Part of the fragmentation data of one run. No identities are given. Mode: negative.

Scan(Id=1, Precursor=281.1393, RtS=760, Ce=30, peaks=[(147.0502, 76), (195.9912, 84), (281.1407, 100)])

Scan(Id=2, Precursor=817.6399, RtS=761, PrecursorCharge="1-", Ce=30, peaks=[(131.0359, 7), (147.0669, 5), (241.2166, 5), (255.2328, 52), (267.2345, 11), (269.2505, 6), (278.0584, 5), (281.2484, 100), (281.2854, 8), (295.2662, 11), (627.5591, 16), (744.5579, 30), (757.6254, 13)])

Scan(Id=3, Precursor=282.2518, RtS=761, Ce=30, peaks=[(94.1042, 6), (141.8542, 7), (261.1938, 6), (282.2518, 100)])

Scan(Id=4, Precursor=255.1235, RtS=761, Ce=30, peaks=[(96.0900, 61), (255.1233, 100)])

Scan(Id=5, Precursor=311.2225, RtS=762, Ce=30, peaks=[(223.2056, 42), (311.2229, 100)])

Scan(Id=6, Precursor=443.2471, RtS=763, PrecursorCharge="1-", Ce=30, peaks=[(59.0140, 39), (85.9854, 10), (92.9842, 9), (101.9384, 11), (106.0468, 10), (146.0303, 10), (300.0124, 10), (359.1523, 100), (427.2140, 52)])

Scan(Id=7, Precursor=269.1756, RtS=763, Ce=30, peaks=[(153.8688, 80), (269.1775, 100)])

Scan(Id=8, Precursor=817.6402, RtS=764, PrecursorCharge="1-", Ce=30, peaks=[(168.0427, 4), (224.0701, 5), (241.2178, 5), (255.2326, 47), (267.2326, 23), (269.2480, 15), (281.2484, 100), (282.2531, 7), (295.2644, 12), (480.3116, 7), (744.5546, 32)])

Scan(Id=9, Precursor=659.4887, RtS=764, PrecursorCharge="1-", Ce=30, peaks=[(89.4938, 70), (97.0659, 100), (171.6822, 81), (190.1626, 71), (215.3595, 68), (600.8229, 75)])

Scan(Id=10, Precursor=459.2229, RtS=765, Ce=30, peaks=[(57.0343, 28), (59.0138, 100), (148.0489, 27), (190.7938, 27), (459.2287, 54)])

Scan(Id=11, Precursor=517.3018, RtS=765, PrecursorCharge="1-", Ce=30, peaks=[(59.0138, 100), (65.9326, 45), (66.1344, 34), (66.5098, 34), (79.1745, 38), (85.2589, 33), (143.0704, 35), (160.5115, 37)])

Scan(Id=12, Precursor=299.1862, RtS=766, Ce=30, peaks=[(59.0139, 100), (87.0087, 67), (97.0660, 41), (167.0480, 35), (217.0042, 79), (286.2801, 34), (299.1890, 94)])

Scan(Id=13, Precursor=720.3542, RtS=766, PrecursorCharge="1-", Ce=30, peaks=[(80.2924, 77), (91.7249, 83), (103.7458, 83), (107.3549, 81), (126.2858, 100), (311.3344, 89), (465.0145, 91)])

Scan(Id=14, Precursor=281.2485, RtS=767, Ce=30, peaks=[(237.1863, 1), (281.2486, 100)])

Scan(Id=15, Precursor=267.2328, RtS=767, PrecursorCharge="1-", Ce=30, peaks=[(70.4492, 7), (73.2984, 7), (81.1755, 7), (84.6280, 6), (85.6080, 8), (100.9454, 8), (109.0647, 9), (267.2325, 100)])

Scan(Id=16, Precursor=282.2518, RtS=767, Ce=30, peaks=[(54.1704, 7), (67.5662, 6), (71.8197, 7), (86.6129, 8), (220.8815, 7), (239.2001, 7), (282.2523, 100)])

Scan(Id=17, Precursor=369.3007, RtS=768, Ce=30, peaks=[(59.0138, 64), (86.8850, 27), (113.9580, 26), (147.8748, 29), (168.1747, 29), (178.0242, 26), (369.2974, 100)])

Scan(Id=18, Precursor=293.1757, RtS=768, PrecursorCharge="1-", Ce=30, peaks=[(80.9074, 37), (89.0550, 32), (121.1260, 31), (170.1265, 30), (193.1603, 100), (236.1063, 43), (249.1871, 38), (293.1791, 64)])

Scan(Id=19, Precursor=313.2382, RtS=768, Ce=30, peaks=[(59.0138, 100), (87.0090, 26), (91.0222, 30), (313.2406, 62)])

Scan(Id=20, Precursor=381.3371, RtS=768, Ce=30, peaks=[(61.9886, 17), (72.1066, 18), (168.8406, 20), (217.0023, 22), (369.0266, 18), (381.3359, 100)])

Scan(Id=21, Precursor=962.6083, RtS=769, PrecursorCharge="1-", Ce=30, peaks=[(126.9052, 25), (141.0173, 100), (230.2026, 25), (302.1484, 31), (642.8250, 25), (647.9076, 24)])

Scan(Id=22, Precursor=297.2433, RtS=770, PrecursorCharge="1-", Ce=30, peaks=[(215.0934, 7), (297.2432, 100)])

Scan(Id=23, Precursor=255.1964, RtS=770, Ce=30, peaks=[(211.1333, 6), (255.1968, 100)])

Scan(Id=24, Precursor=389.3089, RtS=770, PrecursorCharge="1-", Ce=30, peaks=[(59.0138, 100), (73.2455, 5), (87.0088, 9), (108.4339, 4), (243.7391, 5), (262.6710, 5)])

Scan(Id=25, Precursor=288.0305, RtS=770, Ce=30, peaks=[(59.0138, 100), (185.9629, 5), (203.9722, 10), (227.9729, 15)])

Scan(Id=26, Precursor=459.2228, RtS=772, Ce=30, peaks=[(59.0139, 100), (87.0088, 34), (99.0455, 29), (404.1017, 30), (459.2292, 91)])

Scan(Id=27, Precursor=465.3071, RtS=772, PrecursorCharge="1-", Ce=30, peaks=[(59.0138, 100), (61.9883, 43), (63.8657, 23), (72.4628, 24), (73.7571, 24), (82.8226, 23), (169.4753, 23), (178.6266, 22), (218.5235, 21), (233.2739, 27)])

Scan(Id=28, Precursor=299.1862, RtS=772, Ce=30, peaks=[(59.0140, 71), (87.0088, 88), (113.0607, 55), (160.8104, 38), (217.0029, 88), (217.9274, 35), (299.1884, 100)])

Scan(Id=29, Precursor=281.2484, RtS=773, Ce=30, peaks=[(87.0085, 1), (281.2485, 100)])

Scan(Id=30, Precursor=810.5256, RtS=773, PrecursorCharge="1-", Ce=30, peaks=[(269.2487, 33), (279.2330, 100), (280.2371, 7), (466.2929, 6), (728.5219, 26)])

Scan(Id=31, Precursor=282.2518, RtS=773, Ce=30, peaks=[(83.0505, 13), (93.3872, 8), (112.3855, 9), (148.4749, 9), (282.2526, 100)])

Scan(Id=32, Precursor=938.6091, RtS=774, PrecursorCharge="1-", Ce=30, peaks=[(141.0168, 100), (586.5336, 16), (598.0624, 17), (635.6620, 17)])

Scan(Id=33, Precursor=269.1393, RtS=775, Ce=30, peaks=[(187.0447, 100)])

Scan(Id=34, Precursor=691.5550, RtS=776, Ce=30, peaks=[(100.9339, 18), (129.9242, 8), (140.0113, 9), (158.9748, 11), (241.2177, 100), (242.2214, 67), (269.2490, 57), (270.2524, 60), (442.0681, 9), (492.0065, 9)])

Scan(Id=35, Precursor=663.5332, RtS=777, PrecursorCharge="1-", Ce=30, peaks=[(70.2166, 98), (100.8203, 85), (251.1890, 89), (304.9825, 100)])

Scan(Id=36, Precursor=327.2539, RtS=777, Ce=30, peaks=[(59.0139, 56), (87.0089, 29), (97.0660, 30), (99.0453, 27), (309.2451, 48), (327.2570, 100)])

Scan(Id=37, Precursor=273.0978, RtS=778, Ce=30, peaks=[(59.0138, 98), (87.0088, 66), (213.0773, 100), (273.0997, 73)])

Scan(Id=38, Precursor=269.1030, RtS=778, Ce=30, peaks=[(97.0173, 100)])

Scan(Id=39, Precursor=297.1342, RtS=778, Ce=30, peaks=[(121.0288, 100)])

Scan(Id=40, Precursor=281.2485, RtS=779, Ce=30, peaks=[(87.0087, 1), (281.2486, 100)])

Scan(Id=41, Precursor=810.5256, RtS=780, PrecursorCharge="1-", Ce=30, peaks=[(257.7494, 25), (267.2337, 59), (269.2487, 37), (279.2344, 100), (281.2510, 72), (303.2318, 69)])

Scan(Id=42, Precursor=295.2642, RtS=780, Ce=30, peaks=[(127.9778, 16), (295.2649, 100)])

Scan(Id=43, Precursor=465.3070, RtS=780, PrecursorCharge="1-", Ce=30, peaks=[(59.0138, 100), (65.9830, 23), (132.9655, 31), (230.0474, 22)])

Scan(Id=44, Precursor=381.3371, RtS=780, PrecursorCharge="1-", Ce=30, peaks=[(57.9760, 14), (217.0024, 26), (300.1497, 15), (381.3369, 100)])

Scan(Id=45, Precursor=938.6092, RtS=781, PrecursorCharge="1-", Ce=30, peaks=[(141.0169, 100), (279.2340, 5), (295.2642, 4), (782.5698, 5)])

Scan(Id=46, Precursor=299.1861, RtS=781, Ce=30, peaks=[(59.0139, 86), (87.0087, 70), (147.8861, 33), (217.0046, 44), (299.1890, 100)])

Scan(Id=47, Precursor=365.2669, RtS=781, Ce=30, peaks=[(59.0140, 22), (96.0766, 15), (283.2646, 100), (313.0876, 19)])

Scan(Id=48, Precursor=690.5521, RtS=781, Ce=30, peaks=[(116.1251, 31), (241.2184, 100), (247.9474, 28), (262.0020, 27), (269.2491, 92), (294.0031, 28)])

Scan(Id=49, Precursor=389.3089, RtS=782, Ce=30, peaks=[(59.0138, 100), (188.8985, 6), (315.1120, 6), (329.1597, 6)])

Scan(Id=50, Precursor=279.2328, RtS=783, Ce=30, peaks=[(66.7730, 9), (70.8051, 11), (75.5002, 9), (92.9027, 10), (135.5985, 9), (146.4939, 10), (279.2327, 100)])

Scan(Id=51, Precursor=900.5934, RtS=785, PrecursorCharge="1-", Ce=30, peaks=[(141.0167, 100), (257.1075, 7), (386.1693, 7), (512.9146, 8)])

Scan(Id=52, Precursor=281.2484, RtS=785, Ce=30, peaks=[(237.1859, 1), (281.2485, 100)])

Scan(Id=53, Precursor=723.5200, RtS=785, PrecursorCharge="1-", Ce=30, peaks=[(79.1821, 76), (81.1875, 86), (81.5895, 94), (220.7505, 85), (253.6486, 85), (282.2118, 100), (548.6085, 86)])

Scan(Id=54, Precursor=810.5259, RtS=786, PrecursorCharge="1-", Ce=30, peaks=[(267.2333, 100), (268.2363, 6), (281.2482, 62), (303.2324, 13), (478.2954, 5), (728.5204, 27)])

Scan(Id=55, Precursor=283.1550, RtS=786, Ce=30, peaks=[(83.0503, 91), (283.1557, 100)])

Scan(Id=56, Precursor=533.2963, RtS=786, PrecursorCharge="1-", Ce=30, peaks=[(59.0140, 100), (85.9822, 40), (89.0995, 42), (121.8477, 39), (126.0246, 47), (238.1669, 47)])

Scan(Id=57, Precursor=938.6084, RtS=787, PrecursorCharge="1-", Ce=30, peaks=[(104.6764, 9), (141.0167, 100), (150.3707, 9), (161.5001, 8)])

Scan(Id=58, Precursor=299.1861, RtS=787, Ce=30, peaks=[(57.0346, 31), (59.0138, 88), (87.0088, 60), (166.0976, 26), (185.9308, 26), (299.1884, 100)])

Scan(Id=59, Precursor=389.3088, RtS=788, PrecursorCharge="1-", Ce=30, peaks=[(57.0344, 5), (59.0138, 100), (99.0449, 6), (345.2855, 5)])

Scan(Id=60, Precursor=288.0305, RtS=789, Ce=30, peaks=[(59.0138, 100), (203.9727, 11), (227.9734, 14)])

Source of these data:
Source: Caenorhabditis elegans
Instrument: Thermo Orbitrap ID-X Tribrid
Study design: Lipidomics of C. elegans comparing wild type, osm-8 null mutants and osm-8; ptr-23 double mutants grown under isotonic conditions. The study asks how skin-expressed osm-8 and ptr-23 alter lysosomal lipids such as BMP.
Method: negative mode lipidomics, C18
Medium: NGM plates with OP50, 51 mM NaCl
Material: whole worms (day 1 adults)
Genotype: osm-8(dr170) mutant
Time: day 1 adult
Project: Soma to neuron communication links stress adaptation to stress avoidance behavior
